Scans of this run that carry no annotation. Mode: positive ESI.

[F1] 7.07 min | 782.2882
strong (>30%): 782.2913
medium (5-30%): 228.9678 496.3209 641.4317 767.5244 767.7755 768.0256 768.2756 768.5323
weak (<5%): 157.0820 242.8332 371.2284 380.2361 395.9088 396.9203 435.2798 474.3067 532.0158 551.3632 612.4167 628.7550 733.5002 746.7144 767.3256 768.8086 769.0483 771.5223 779.0229 779.4832 779.5515 779.9166

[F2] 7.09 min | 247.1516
strong (>30%): 124.0605 148.0632
medium (5-30%): 125.0638 165.0894
weak (<5%): 83.0289 107.0334

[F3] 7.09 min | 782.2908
strong (>30%): 782.2897
medium (5-30%): 493.6521 583.3866 767.5251 767.7818 768.0289 768.2797 768.5340 779.0275
weak (<5%): 254.9697 409.2570 438.2888 496.3293 497.3304 525.3466 531.6771 551.3651 554.3820 554.8856 583.8912 612.4050 641.9359 670.9436 738.5224 746.7049 750.5039 767.1293 768.7869 778.3649 778.7783 778.8605 779.3591 779.5314 779.7214 780.3143

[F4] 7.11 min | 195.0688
strong (>30%): 110.0438 138.0415 195.0684
medium (5-30%): 83.0290 123.0161
weak (<5%): 69.0110 109.0128

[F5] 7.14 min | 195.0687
strong (>30%): 110.0433 138.0415
medium (5-30%): 83.0282 123.0153 139.0442 195.0685
weak (<5%): 69.0113

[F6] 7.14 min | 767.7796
strong (>30%): 767.7783
medium (5-30%): 102.0985 198.9565 214.9509 228.9667 409.2565 415.9270 447.2874 513.0071 551.3673 612.4124 641.4405 641.9276 679.4702 685.4318 699.4840 738.5186 764.1930 764.5247 764.7663 764.8599 765.4214
weak (<5%): 240.9489 254.9698 351.2160 435.9455 467.8215 493.6652 496.8270 520.2620 686.4473 727.5002 765.2009

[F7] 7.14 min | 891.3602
strong (>30%): 891.3578
weak (<5%): 104.9638 158.9402 240.9498 254.9670 268.9810 415.1356 416.1391 499.1975 888.5796 889.6096

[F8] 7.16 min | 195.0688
strong (>30%): 138.0415
medium (5-30%): 83.0290 110.0436 123.0169 195.0679
weak (<5%): 109.0113 111.0293 139.0449

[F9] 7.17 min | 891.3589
strong (>30%): 891.3586
medium (5-30%): 415.1389
weak (<5%): 104.9628 117.0666 416.1547 499.1946 519.2610 753.4688 793.5590 888.3712 888.6072 889.1179 889.3537

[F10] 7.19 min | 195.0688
strong (>30%): 138.0416
medium (5-30%): 83.0286 110.0447 123.0165 195.0687
weak (<5%): 109.0126 139.0450

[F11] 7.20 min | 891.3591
strong (>30%): 891.3588
medium (5-30%): 415.1371
weak (<5%): 128.9269 176.0424 240.9504 254.9671 488.8385 587.5416 728.4983 888.3581

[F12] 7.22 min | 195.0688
strong (>30%): 110.0436 138.0414
medium (5-30%): 83.0296 109.0129 123.0155 139.0453 195.0691
weak (<5%): 154.0372

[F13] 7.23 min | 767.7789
strong (>30%): 685.4355 767.7781
medium (5-30%): 102.0993 172.9583 186.9751 228.9659 240.9516 371.2396 467.3070 493.3282 525.3413 532.3530 686.4464 764.1901 764.5253 764.7651 764.8584 765.2040 765.4215 765.5239
weak (<5%): 214.9501 216.9655 254.9651 351.7170 435.2789 438.7862 513.3398 554.3774 584.3823 687.4403 728.4964 750.2560 752.5077 753.2786 757.1015 764.9177

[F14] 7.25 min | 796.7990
strong (>30%): 782.0400 782.2879 782.5412 782.7905 793.2953 793.5500 793.7948 796.8003
medium (5-30%): 240.9541 525.3414 767.7871 768.0264 783.0373 783.2947 783.7879 793.0444 794.0429 794.2998 794.5434
weak (<5%): 254.9684 377.2395 409.2673 496.8231 519.2665 583.8879 629.0779 641.4267 725.2390 757.5264 758.5267 767.7505 768.1028 783.5378 793.6682 793.9271 794.7975

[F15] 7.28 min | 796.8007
strong (>30%): 782.0430 782.2889 782.5380 782.7953 793.0444 793.2946 793.5466 793.7963 796.8011
medium (5-30%): 172.9583 214.9492 254.9644 435.2788 438.2854 554.3718 587.5483 670.4489 729.0022 767.5319 767.7748 768.0277 768.2721 783.0446 783.2960 793.4380 794.0515 794.2890 794.5508
weak (<5%): 104.9638 409.2562 728.4952 769.3251 779.5268 782.4459 784.0528 793.6412

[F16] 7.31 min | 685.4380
strong (>30%): 685.4375
weak (<5%): 104.9637 172.9603 184.8691 214.9501 228.9659 254.9665 519.2568 520.2700

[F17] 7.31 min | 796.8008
strong (>30%): 782.0342 782.2874 782.5369 782.7928 793.0467 793.2987 793.5509 793.7987 796.7996
medium (5-30%): 158.9443 228.9645 268.9827 409.2613 429.7736 554.3679 583.3885 587.5483 762.5046 767.5239 767.7922 768.0206 768.5377 780.1238 783.0368 783.2653 783.3046 783.5421 794.0407 794.2898 794.5292
weak (<5%): 186.9744 699.4968 758.1161 780.3320 787.0320 795.1306

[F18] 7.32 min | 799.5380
strong (>30%): 782.0347 782.2918 782.5400 796.5497 796.8003 797.0526 797.3036 797.5493
medium (5-30%): 254.9673 767.5280 767.7830 768.0334 768.2723 768.5323 782.7898 783.0389 783.5443 796.3169 797.7374 797.8004
weak (<5%): 587.5488 758.3192 783.2976 796.4402 796.7343

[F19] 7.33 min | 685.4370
strong (>30%): 685.4376
weak (<5%): 104.9635 172.9584 175.0188 184.8669 214.9534 519.2568 665.9553

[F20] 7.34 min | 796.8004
strong (>30%): 782.0388 782.2893 782.5404 782.7933 793.0452 793.2941 793.5430 793.7997 794.0551 796.8011
medium (5-30%): 228.9673 240.9531 474.3074 493.3235 493.6551 545.3654 570.7236 699.4734 767.7828 768.0361 783.0391 794.2869 794.5480
weak (<5%): 214.9497 454.9628 525.3472 583.3859 641.4336 641.9258 768.2786 780.1346 783.2908 783.5496 793.4087 793.9595 794.8058

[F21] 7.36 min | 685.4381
strong (>30%): 685.4368
weak (<5%): 104.9643 172.9592 176.0437 214.9512 228.9679 240.9516 519.2551 520.2582

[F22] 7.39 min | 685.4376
strong (>30%): 685.4376
weak (<5%): 184.8685 186.9773 228.9680 519.2568 520.2651

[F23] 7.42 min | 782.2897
strong (>30%): 782.2896
medium (5-30%): 767.5259 767.7769 768.0294 768.2814 768.5359
weak (<5%): 172.9601 186.9731 240.9533 380.2400 409.2625 438.2829 438.7897 467.8080 473.9745 493.3245 493.6501 496.3271 496.8297 525.3430 583.3910 583.8887 612.4186 641.4468 670.4463 699.4739 701.4363 746.7222 758.1237 764.5280 778.7739 779.2861 779.5339 779.7290 779.9350 780.1181

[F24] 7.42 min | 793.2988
strong (>30%): 782.2886 782.5402 793.2939
medium (5-30%): 214.9525 228.9644 240.9500 268.9877 273.1751 409.2703 429.2736 435.2881 467.3010 493.3296 495.3217 496.3223 512.6720 525.3442 525.8464 612.9094 641.9343 663.4413 670.9524 767.5182 768.0308 768.2849 778.7914 780.0207 781.5250 782.0350 782.7903 783.0501 790.0519 791.3285 791.7312

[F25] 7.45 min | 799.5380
strong (>30%): 782.0361 782.2881 782.5396 782.7917 796.5492 796.8031 797.0499 797.3022 797.5522
medium (5-30%): 254.9691 767.5264 767.7836 768.0302 768.2797 783.0439 783.2894 796.2962 797.8057
weak (<5%): 435.9535 781.5214 783.5422 788.0330 796.0507 796.1400 796.3458 796.9360 797.4409 797.7382

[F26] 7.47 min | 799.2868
strong (>30%): 782.0352 782.2889 782.5393 782.7923 796.5481 796.7993 797.0483 797.3016
medium (5-30%): 767.5255 767.7808 768.0264 783.0478 783.2916 796.0513 796.3038 796.3505 797.1205 797.5482
weak (<5%): 254.9691 496.8246 513.0098 768.2919 768.5304 782.9408 783.5394 787.0405 787.5352 795.5330 796.4426 796.6599 797.1855

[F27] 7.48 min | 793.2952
strong (>30%): 782.0387 782.2932 782.5359 793.2947
medium (5-30%): 185.0932 200.9346 214.9512 228.9672 254.9688 389.2491 394.9329 431.2764 454.9667 474.3050 488.6580 493.6605 525.3480 532.3547 554.3676 576.8835 583.3841 587.5521 612.4232 641.4386 664.4396 699.4749 758.0179 758.5141 772.5160 782.6276 782.7912 786.5350 791.3494

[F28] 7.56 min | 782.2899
strong (>30%): 782.2884
medium (5-30%): 767.5273 767.7775 768.0302 768.2751
weak (<5%): 186.1035 240.9517 415.9341 435.2806 467.3018 473.9834 474.3067 493.3184 496.3284 512.6720 513.0016 525.3500 532.0134 551.3621 554.3650 583.3961 612.4118 641.4322 670.4597 670.9561 699.4763 728.4967 728.9968 758.1237 758.3126 768.5275 768.7833 779.5165 779.7197 780.3207 780.5184

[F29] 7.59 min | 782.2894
strong (>30%): 782.2893
medium (5-30%): 767.5291 767.7754 768.0300 768.2830
weak (<5%): 99.0524 200.9344 233.1581 254.9674 371.2329 415.9243 435.2782 438.2816 447.2855 454.9606 467.3035 493.3262 525.8586 554.3719 554.8764 612.4151 612.9077 641.4340 670.9551 699.4824 746.7096 758.5279 764.5261 768.5259 778.7297 779.0273 779.5312 779.7277 780.1342 780.3185 780.5287

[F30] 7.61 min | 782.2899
strong (>30%): 782.2884
medium (5-30%): 767.5249 767.7781 768.0293 768.2773
weak (<5%): 175.1111 240.9565 254.9670 380.2390 409.2623 415.9325 474.3107 493.3324 496.3303 525.3494 525.8426 532.0306 532.3500 551.3675 554.3807 583.3957 583.8965 612.4078 641.4324 641.9373 670.4575 729.0043 764.5205 768.5240 771.1187 778.5430 779.5469 779.7160 779.9281 780.1272 780.3112

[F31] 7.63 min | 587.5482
strong (>30%): 587.5474
medium (5-30%): 519.2573 520.2612
weak (<5%): 64.9460 104.9638 172.9589 176.0444 184.8686 186.9751 240.9519 266.8816 585.5281

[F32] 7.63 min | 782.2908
strong (>30%): 782.2895
medium (5-30%): 767.5259 767.7789 768.0328 768.2819
weak (<5%): 116.1175 377.2355 409.2572 438.7869 467.3048 473.9759 474.3130 493.6531 496.3313 524.3471 583.3846 583.8977 612.4056 699.4653 746.9092 768.5258 768.7858 769.7211 771.5128 778.7229 779.5305 779.7342 779.9253 780.1198

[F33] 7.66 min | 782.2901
strong (>30%): 782.2875
medium (5-30%): 767.5277 767.7786 768.0341 768.2804
weak (<5%): 116.1165 175.1143 228.9670 254.9674 377.2328 409.2574 415.9304 438.2858 438.7851 447.2831 467.8030 473.9756 493.3214 496.8329 525.3492 532.3557 554.3773 583.3898 641.4336 647.3683 699.4769 729.0035 768.5253 768.7772 769.9449 779.0342 779.5243 779.7300 780.7222

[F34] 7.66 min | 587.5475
strong (>30%): 587.5471
medium (5-30%): 519.2564 520.2639
weak (<5%): 104.9643 158.9413 166.9865 172.9572 176.0443 184.8698 186.9749 214.9533 521.2590 585.5393

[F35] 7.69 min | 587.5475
strong (>30%): 587.5476
medium (5-30%): 519.2582 520.2628
weak (<5%): 90.9469 104.9643 158.9421 162.0293 172.9571 176.0453 184.8669 186.9749 200.9339 214.9506 254.9676 304.9691 584.3192 585.3925 585.4842 585.5348

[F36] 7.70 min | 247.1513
strong (>30%): 124.0610
medium (5-30%): 107.0321 125.0625 148.0636 165.0940
weak (<5%): 83.0291

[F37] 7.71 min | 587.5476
strong (>30%): 587.5483
medium (5-30%): 519.2572 520.2593
weak (<5%): 90.9458 104.9644 132.9611 158.9408 172.9586 175.0171 176.0463 176.9893 184.8686 186.9749 240.9493 254.9688 261.0504 521.2675 585.5382

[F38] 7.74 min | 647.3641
strong (>30%): 647.3627
weak (<5%): 104.9622 123.0138 158.9404 172.9579 176.0439 184.8687 186.9762 200.9368 214.9510 228.9677 240.9532 257.0351 268.9785 608.4318 644.5138

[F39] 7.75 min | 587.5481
strong (>30%): 519.2579 587.5470
medium (5-30%): 104.9641 520.2604
weak (<5%): 107.9408 134.9841 172.9589 175.0097 176.0515 184.8692 186.9741 200.9353 214.9504 217.0615 268.9852 521.2642 585.5166

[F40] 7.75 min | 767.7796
strong (>30%): 767.7793
medium (5-30%): 102.0987 228.9646 474.3086 670.4514 685.4310 686.4406 753.5004 764.5328 764.8671 765.4095
weak (<5%): 64.9433 104.9631 176.0439 186.1057 214.9484 254.9691 409.2578 409.7630 429.2705 435.2750 438.2744 438.7851 447.2906 467.2987 473.9744 493.3235 507.0102 512.6694 583.3954 744.6893 757.0138 757.9185 764.6390 765.1084 766.1733

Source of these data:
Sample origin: Paenibacillus
Mass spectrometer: impact HD
Treatment: coffee extract
Time: 48 h
Medium: Nutrient Broth
Material: bacterial culture extract
Project: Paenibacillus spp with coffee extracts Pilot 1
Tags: Paenibacillus, Coffee
MassIVE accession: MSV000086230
